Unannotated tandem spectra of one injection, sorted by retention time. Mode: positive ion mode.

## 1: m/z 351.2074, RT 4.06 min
**++++ > 70 %** 89.0620
**+++ 30–70 %** 133.0888 177.1158
**+ ≤ 10 %** 175.1261 331.1811 144.0796 90.0667 87.0472 102.0700 287.1502 134.0916 221.1433 131.0724 166.0893 349.1885 73.0302 124.0800 180.1026 261.1346

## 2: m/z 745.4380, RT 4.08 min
**++++ > 70 %** 745.4391
**+ ≤ 10 %** 133.0897

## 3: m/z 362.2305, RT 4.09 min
**++++ > 70 %** 89.0628
**+++ 30–70 %** 133.0895 73.0312
**++ 10–30 %** 102.0708 177.1171 124.0843 80.0573 87.0472
**+ ≤ 10 %** 90.0663 134.0925

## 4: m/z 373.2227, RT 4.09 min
**++++ > 70 %** 89.0627 133.0898
**+++ 30–70 %** 177.1170
**+ ≤ 10 %** 144.0802 87.0471 221.1447 73.0312 131.0739 331.1818 287.1540 217.1087 102.0705 90.0663 347.1768 134.0929 199.0990 178.1209 80.0572

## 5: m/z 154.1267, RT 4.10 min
**++++ > 70 %** 154.1266
**+++ 30–70 %** 95.0885
**+ ≤ 10 %** 93.0722 67.0562 91.0580 112.1152 96.0928 109.1044 135.1171 125.0189 119.0878 94.0768 72.0470 110.1001

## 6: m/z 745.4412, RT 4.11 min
**++++ > 70 %** 745.4418
**+ ≤ 10 %** 381.2072 381.7085 133.0900

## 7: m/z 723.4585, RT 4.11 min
**++++ > 70 %** 133.0901
**+++ 30–70 %** 89.0629 177.1175
**+ ≤ 10 %** 87.0473 175.1017 131.0742 134.0936 221.1446 178.1211 90.0665

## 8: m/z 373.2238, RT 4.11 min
**++++ > 70 %** 89.0630 133.0900
**+++ 30–70 %** 177.1176
**+ ≤ 10 %** 87.0473 144.0811 221.1447 73.0312 131.0741 331.1825 134.0933 287.1552 90.0663 217.1108 261.1373 102.0711 347.1785 124.0848

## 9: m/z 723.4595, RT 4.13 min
**++++ > 70 %** 133.0903
**+++ 30–70 %** 89.0631 177.1179
**++ 10–30 %** 87.0474
**+ ≤ 10 %** 175.1023 134.0942 131.0752 221.1455 90.0667 178.1212 723.4595

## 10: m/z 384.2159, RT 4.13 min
**++++ > 70 %** 384.2159
**++ 10–30 %** 381.7091 89.0631 133.0904
**+ ≤ 10 %** 177.1178 233.0777 382.2085 381.2078 277.1048 251.0886 207.0610 359.6960 189.0496 163.0323 145.0211 196.0909 321.1319 120.0511 174.0777 365.1603 111.0451 144.0819

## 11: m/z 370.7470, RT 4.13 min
**++++ > 70 %** 89.0630
**+++ 30–70 %** 133.0905
**++ 10–30 %** 177.1178 73.0314 87.0475 102.0713
**+ ≤ 10 %** 103.0424 124.0848 80.0574 144.0812 90.0663 131.0746 134.0947 217.1104

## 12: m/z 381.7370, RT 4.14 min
**++++ > 70 %** 89.0632 133.0902
**+++ 30–70 %** 233.0765 277.1049 177.1176
**++ 10–30 %** 251.0886 189.0494 359.1934 207.0606 103.0422 240.1187 73.0319 196.0920 218.1049 161.0699 321.1325 102.0711 174.0775 145.0227
**+ ≤ 10 %** 87.0475 359.6953 163.0334

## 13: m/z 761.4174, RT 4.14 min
**++++ > 70 %** 759.4213
**+++ 30–70 %** 761.4193

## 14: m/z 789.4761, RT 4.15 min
**++++ > 70 %** 789.4771
**+ ≤ 10 %** 403.2244 403.7267 133.0913 404.2275 89.0639

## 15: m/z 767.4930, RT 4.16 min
**++++ > 70 %** 133.0914
**+++ 30–70 %** 89.0638 177.1193
**+ ≤ 10 %** 87.0482 175.1035 221.1471 131.0758 134.0949 178.1228 767.4926 265.1750

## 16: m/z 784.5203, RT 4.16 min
**++++ > 70 %** 133.0914
**+++ 30–70 %** 403.2246 177.1192 89.0638 784.5190
**++ 10–30 %** 767.4923 403.7267 221.1473 768.4957
**+ ≤ 10 %** 175.1031 131.0755 134.0947 404.2276 87.0480 265.1750 309.2028 178.1224 353.2306 219.1307 769.4993

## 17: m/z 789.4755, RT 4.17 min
**++++ > 70 %** 789.4760
**+ ≤ 10 %** 403.2241 403.7255 133.0912 89.0637 404.2267

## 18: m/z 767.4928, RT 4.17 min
**++++ > 70 %** 133.0913
**+++ 30–70 %** 89.0638 177.1189
**+ ≤ 10 %** 87.0480 175.1031 131.0752 134.0944 221.1471 178.1228 265.1746

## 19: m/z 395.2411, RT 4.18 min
**++++ > 70 %** 89.0637 133.0913
**+++ 30–70 %** 177.1193
**+ ≤ 10 %** 144.0821 221.1468 87.0480 73.0318 102.0722 131.0751 375.2124 134.0948 287.1579 90.0674 331.1854 124.0858 217.1130 391.2081 347.1812 178.1228 199.1014 80.0583 393.2236

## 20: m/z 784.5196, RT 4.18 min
**++++ > 70 %** 133.0912
**+++ 30–70 %** 177.1192 89.0637
**++ 10–30 %** 784.5192 767.4926 403.2242 221.1472 768.4962
**+ ≤ 10 %** 175.1035 134.0947 131.0756 87.0482 403.7270 265.1749 178.1228 309.2026 353.2307 219.1319 769.4990

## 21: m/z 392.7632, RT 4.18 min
**++++ > 70 %** 89.0638 133.0912
**+++ 30–70 %** 177.1193
**++ 10–30 %** 102.0719 73.0323
**+ ≤ 10 %** 87.0481 124.0862 80.0584 144.0823 103.0435 221.1476 131.0755 391.2085 90.0671 134.0949

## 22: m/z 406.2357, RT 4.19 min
**++++ > 70 %** 406.2356
**++ 10–30 %** 89.0645 133.0923 403.7288
**+ ≤ 10 %** 177.1203 403.2276 233.0804 277.1087 251.0923 189.0524 207.0638 404.2292 196.0954 124.0867 73.0328 102.0730 381.7153 145.0242 163.0354 87.0484 161.0720 218.1089

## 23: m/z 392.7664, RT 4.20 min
**++++ > 70 %** 89.0645
**+++ 30–70 %** 133.0922 177.1204
**++ 10–30 %** 73.0328 102.0723 87.0488 103.0439
**+ ≤ 10 %** 80.0589 124.0863 221.1491 144.0830 134.0954 131.0759 331.1882 287.1615 391.2148

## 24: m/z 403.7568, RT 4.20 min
**++++ > 70 %** 89.0644 133.0922
**++ 10–30 %** 73.0326 102.0727 177.1202 124.0866 80.0589 87.0488
**+ ≤ 10 %** 233.0811 111.0782 277.1084 134.0958 251.0922 131.0773 103.0439 381.2141 146.1007

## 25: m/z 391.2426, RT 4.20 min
**++++ > 70 %** 89.0643 133.0923
**+++ 30–70 %** 103.0441
**++ 10–30 %** 73.0328 87.0491 177.1191 124.0865 203.0914 80.0591 102.0729 175.0966 120.0880
**+ ≤ 10 %** 246.0999 90.0674 264.1109 146.0994 134.0969 155.1061 131.0757 193.1062 204.0936 250.1151

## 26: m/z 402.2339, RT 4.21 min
**++++ > 70 %** 89.0645
**+++ 30–70 %** 133.0923 73.0326
**++ 10–30 %** 102.0727 177.1205 124.0864 80.0589 87.0485
**+ ≤ 10 %** 146.1004 111.0782 134.0963

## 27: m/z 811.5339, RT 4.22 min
**++++ > 70 %** 133.0934
**+++ 30–70 %** 89.0652 177.1219
**+ ≤ 10 %** 87.0495 131.0776 175.1062 221.1503 134.0971 178.1254 811.5325 265.1793

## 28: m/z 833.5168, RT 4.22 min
**++++ > 70 %** 833.5174
**+ ≤ 10 %** 425.2448 425.7467 426.2476 133.0933 89.0652 177.1215

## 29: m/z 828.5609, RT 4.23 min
**++++ > 70 %** 133.0934
**+++ 30–70 %** 425.2453 177.1219 89.0652 828.5598
**++ 10–30 %** 811.5331 425.7471 812.5367 221.1506
**+ ≤ 10 %** 175.1061 131.0776 87.0496 134.0970 426.2481 265.1786 309.2072 178.1255 353.2359 219.1345 397.2649

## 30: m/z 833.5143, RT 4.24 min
**++++ > 70 %** 833.5147
**+ ≤ 10 %** 425.2440 425.7452 133.0930 89.0646

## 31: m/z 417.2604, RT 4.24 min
**++++ > 70 %** 89.0649 133.0930
**+++ 30–70 %** 177.1214
**++ 10–30 %** 144.0840
**+ ≤ 10 %** 221.1498 73.0329 87.0493 102.0731 124.0876 131.0770 134.0963 80.0595 391.2154 375.2175 287.1617 331.1896 90.0689 261.1430 347.1852 217.1157

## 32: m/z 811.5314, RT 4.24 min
**++++ > 70 %** 133.0930
**+++ 30–70 %** 89.0648 177.1214
**++ 10–30 %** 87.0488
**+ ≤ 10 %** 131.0768 175.1058 221.1497 134.0962 811.5298 265.1785 178.1252 90.0683

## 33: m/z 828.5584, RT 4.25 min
**++++ > 70 %** 133.0930
**+++ 30–70 %** 177.1213 89.0648 828.5580
**++ 10–30 %** 811.5302 221.1502 812.5344
**+ ≤ 10 %** 175.1056 131.0771 134.0966 87.0490 425.2441 265.1783 309.2069 178.1249 219.1340 353.2346 103.0445 425.7443 397.2647

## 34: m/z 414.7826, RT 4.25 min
**++++ > 70 %** 89.0648 133.0928
**+++ 30–70 %** 177.1217
**++ 10–30 %** 73.0330 102.0734 87.0495 103.0453 124.0871
**+ ≤ 10 %** 80.0596 144.0838 221.1502 131.0767 134.0961 331.1888 90.0682 391.2133

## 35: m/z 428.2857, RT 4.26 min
**++++ > 70 %** 89.0653 133.0936
**+++ 30–70 %** 73.0333
**++ 10–30 %** 102.0736 177.1221 124.0878 80.0597 87.0495
**+ ≤ 10 %** 134.0972 90.0689 146.1021 131.0774 155.1082

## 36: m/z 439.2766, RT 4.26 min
**++++ > 70 %** 133.0935 89.0653
**+++ 30–70 %** 177.1221
**++ 10–30 %** 144.0850 221.1505
**+ ≤ 10 %** 102.0735 124.0875 87.0493 134.0968 73.0334 131.0779 80.0597 166.0987 435.2438 375.2192 178.1264 90.0686 331.1915 287.1623 391.2156 419.2485 175.1059

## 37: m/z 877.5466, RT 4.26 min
**++++ > 70 %** 877.5469
**+ ≤ 10 %** 447.2596 447.7612 133.0935 448.2628 89.0654 177.1219

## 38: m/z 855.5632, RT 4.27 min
**++++ > 70 %** 133.0935
**+++ 30–70 %** 177.1221 89.0653
**++ 10–30 %** 175.1064 221.1506
**+ ≤ 10 %** 131.0777 87.0496 134.0971 855.5624 265.1792 178.1256 219.1346 309.2078

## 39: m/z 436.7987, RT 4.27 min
**++++ > 70 %** 133.0935 89.0652
**+++ 30–70 %** 177.1220
**++ 10–30 %** 144.0849 102.0736
**+ ≤ 10 %** 87.0492 124.0879 221.1508 73.0334 131.0772 134.0970 80.0596 435.2429 287.1624 391.2170 166.0990 375.2199 331.1913 90.0688 178.1258 347.1861 419.2484

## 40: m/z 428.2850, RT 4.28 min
**++++ > 70 %** 89.0650 133.0931
**+++ 30–70 %** 73.0331
**++ 10–30 %** 102.0733 177.1215 124.0874 80.0594 87.0493
**+ ≤ 10 %** 90.0685 134.0967 146.1016 131.0774

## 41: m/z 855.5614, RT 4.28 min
**++++ > 70 %** 133.0932
**+++ 30–70 %** 89.0650 177.1216
**+ ≤ 10 %** 175.1060 87.0493 131.0775 221.1502 134.0966 855.5599 265.1786 178.1250 219.1346 309.2068 117.0975

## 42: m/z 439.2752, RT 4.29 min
**++++ > 70 %** 133.0932 89.0651
**+++ 30–70 %** 177.1219
**++ 10–30 %** 144.0846
**+ ≤ 10 %** 221.1499 102.0734 87.0495 73.0331 134.0968 124.0877 131.0772 90.0689 435.2434 80.0596 166.0983 419.2476 178.1258 375.2186 391.2153 331.1908 199.1051 287.1622

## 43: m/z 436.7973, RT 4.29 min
**++++ > 70 %** 133.0933 89.0651
**+++ 30–70 %** 177.1219
**++ 10–30 %** 102.0735 144.0845 124.0875
**+ ≤ 10 %** 87.0495 221.1505 73.0333 80.0596 134.0968 131.0774 166.0989 435.2439 178.1257 90.0684 375.2197 419.2480 331.1906 146.1021 287.1626 391.2149

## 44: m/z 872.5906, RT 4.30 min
**++++ > 70 %** 133.0935
**+++ 30–70 %** 177.1221 89.0652 872.5887
**++ 10–30 %** 855.5623 447.2596 221.1508
**+ ≤ 10 %** 175.1063 131.0776 87.0495 856.5659 134.0971 265.1794 447.7618 309.2080 178.1251 103.0453 219.1357 353.2363 397.2650 117.0980

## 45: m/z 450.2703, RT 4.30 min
**++++ > 70 %** 133.0936 89.0653
**++ 10–30 %** 102.0737 177.1222 124.0878 73.0333 80.0597 87.0496 450.2685
**+ ≤ 10 %** 447.2592 146.1021 134.0970 155.1077 447.7616 131.0778 90.0687 111.0796

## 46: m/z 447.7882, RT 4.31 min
**++++ > 70 %** 89.0653 133.0935
**+++ 30–70 %** 102.0737
**++ 10–30 %** 73.0333 177.1221 124.0878 80.0597 87.0495
**+ ≤ 10 %** 146.1021 134.0972 155.1077 131.0778 111.0794 90.0689

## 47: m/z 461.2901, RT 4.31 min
**++++ > 70 %** 133.0936 89.0653
**+++ 30–70 %** 177.1221
**++ 10–30 %** 144.0850 221.1507 102.0737
**+ ≤ 10 %** 87.0495 124.0878 134.0972 166.0989 73.0334 131.0778 178.1256 90.0687 80.0596 435.2445 375.2202 331.1912 287.1622 419.2488 155.1078 391.2151

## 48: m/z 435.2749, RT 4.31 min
**++++ > 70 %** 133.0935 89.0650
**+++ 30–70 %** 103.0450
**++ 10–30 %** 177.1222 124.0872 102.0734 80.0592 73.0327 87.0493
**+ ≤ 10 %** 90.0688 131.0770 103.0833 155.1084 146.1029 104.0489 113.0641 134.0974 147.0729 180.1100 221.1499 117.0974 419.2448

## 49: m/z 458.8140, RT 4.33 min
**++++ > 70 %** 133.0938 89.0654
**+++ 30–70 %** 177.1226
**++ 10–30 %** 144.0852 221.1509 102.0739
**+ ≤ 10 %** 124.0881 87.0497 73.0334 134.0972 131.0777 80.0600 166.0991 435.2447 375.2202 391.2166 178.1261 331.1914 90.0688 287.1621 155.1080 419.2496

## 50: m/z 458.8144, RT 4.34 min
**++++ > 70 %** 89.0655 133.0939
**+++ 30–70 %** 177.1226
**++ 10–30 %** 102.0739 144.0856 124.0879 87.0497
**+ ≤ 10 %** 73.0335 221.1514 103.0454 80.0601 134.0977 131.0782 90.0692 435.2460 166.0994 178.1261 375.2222 331.1920 391.2164 155.1084

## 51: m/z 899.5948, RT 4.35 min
**++++ > 70 %** 133.0939
**+++ 30–70 %** 177.1226 89.0655
**++ 10–30 %** 175.1068 221.1512
**+ ≤ 10 %** 87.0498 131.0780 134.0972 899.5939 265.1798 178.1263 219.1355 309.2087

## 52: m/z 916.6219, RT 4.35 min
**++++ > 70 %** 133.0939
**+++ 30–70 %** 177.1227 89.0655 916.6207
**++ 10–30 %** 899.5951 221.1510 103.0452 175.1062 131.0776 87.0496 491.2899
**+ ≤ 10 %** 469.2754 900.5992 134.0975 265.1809 491.7926 309.2089 219.1357 178.1270 353.2387 469.7782 147.0732

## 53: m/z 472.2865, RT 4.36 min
**++++ > 70 %** 133.0940 89.0656
**++ 10–30 %** 102.0740 177.1227 124.0882 73.0335 80.0599 87.0498
**+ ≤ 10 %** 134.0974 146.1025 155.1083 131.0784 90.0691 111.0796

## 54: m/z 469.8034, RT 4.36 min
**++++ > 70 %** 133.0940 89.0655
**+++ 30–70 %** 102.0740
**++ 10–30 %** 177.1227 124.0882 73.0336 80.0599 87.0498
**+ ≤ 10 %** 146.1026 155.1083 134.0974 131.0781 111.0797 90.0690 344.1933

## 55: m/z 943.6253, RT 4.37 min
**++++ > 70 %** 133.0941
**+++ 30–70 %** 177.1229 89.0657
**++ 10–30 %** 175.1071 221.1516 131.0784
**+ ≤ 10 %** 87.0500 943.6241 134.0977 265.1804 219.1359 178.1265 309.2091 353.2384 117.0984

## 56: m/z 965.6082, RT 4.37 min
**++++ > 70 %** 965.6082
**+ ≤ 10 %** 491.2903 491.7920 133.0940 492.2933 89.0656 177.1227 962.6554 961.6540

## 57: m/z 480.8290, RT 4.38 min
**++++ > 70 %** 133.0941 89.0656
**+++ 30–70 %** 177.1229
**++ 10–30 %** 144.0857 221.1518 102.0741
**+ ≤ 10 %** 124.0882 87.0500 166.1000 134.0978 73.0336 131.0784 80.0599 479.2747 435.2462 178.1261 331.1924 375.2205 155.1082 90.0690 391.2177 287.1637

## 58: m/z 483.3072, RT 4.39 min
**++++ > 70 %** 133.0941 89.0657
**+++ 30–70 %** 177.1229
**++ 10–30 %** 144.0858 221.1515
**+ ≤ 10 %** 102.0744 87.0500 124.0883 134.0975 166.0998 73.0334 131.0783 178.1261 80.0598 90.0691 435.2451 479.2754 287.1639 375.2210 391.2167 481.2898 419.2508

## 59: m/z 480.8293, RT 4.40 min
**++++ > 70 %** 133.0941 89.0656
**+++ 30–70 %** 177.1229
**++ 10–30 %** 103.0457 102.0741 144.0859 124.0886 87.0499 73.0336
**+ ≤ 10 %** 221.1523 80.0601 131.0782 134.0983 90.0688 166.0997 199.1064 375.2220 391.2189 435.2452 155.1085 178.1261 479.2726

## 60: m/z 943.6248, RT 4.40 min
**++++ > 70 %** 133.0942
**+++ 30–70 %** 177.1230 89.0655
**++ 10–30 %** 175.1071 221.1519
**+ ≤ 10 %** 131.0785 87.0500 134.0976 943.6236 265.1805 178.1263 219.1357 309.2091 353.2371 117.0983

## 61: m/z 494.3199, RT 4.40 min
**++++ > 70 %** 133.0941 89.0657
**++ 10–30 %** 102.0741 177.1229 124.0883 73.0336 80.0600 87.0499
**+ ≤ 10 %** 146.1027 155.1085 134.0976 131.0784 90.0692 111.0799

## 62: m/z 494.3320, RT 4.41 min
**++++ > 70 %** 133.0942 89.0658
**+++ 30–70 %** 102.0741
**++ 10–30 %** 177.1230 73.0336 124.0884 80.0601 87.0501
**+ ≤ 10 %** 134.0977 146.1026 155.1085 90.0693 131.0785 111.0799

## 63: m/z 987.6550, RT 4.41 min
**++++ > 70 %** 133.0942
**+++ 30–70 %** 177.1229 89.0657
**++ 10–30 %** 175.1072 221.1515 131.0784
**+ ≤ 10 %** 87.0499 987.6526 134.0977 265.1805 219.1360 178.1263 309.2095 353.2382 117.0982

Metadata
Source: Homo sapiens
Instrument: maXis
Sample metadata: method: C18 RP-UHPLC, positive ESI, Bruker maXis Impact HD; extract: 90% ethanol, resuspended in 50% methanol; material: feces (swab extract)
Data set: feeding study
MassIVE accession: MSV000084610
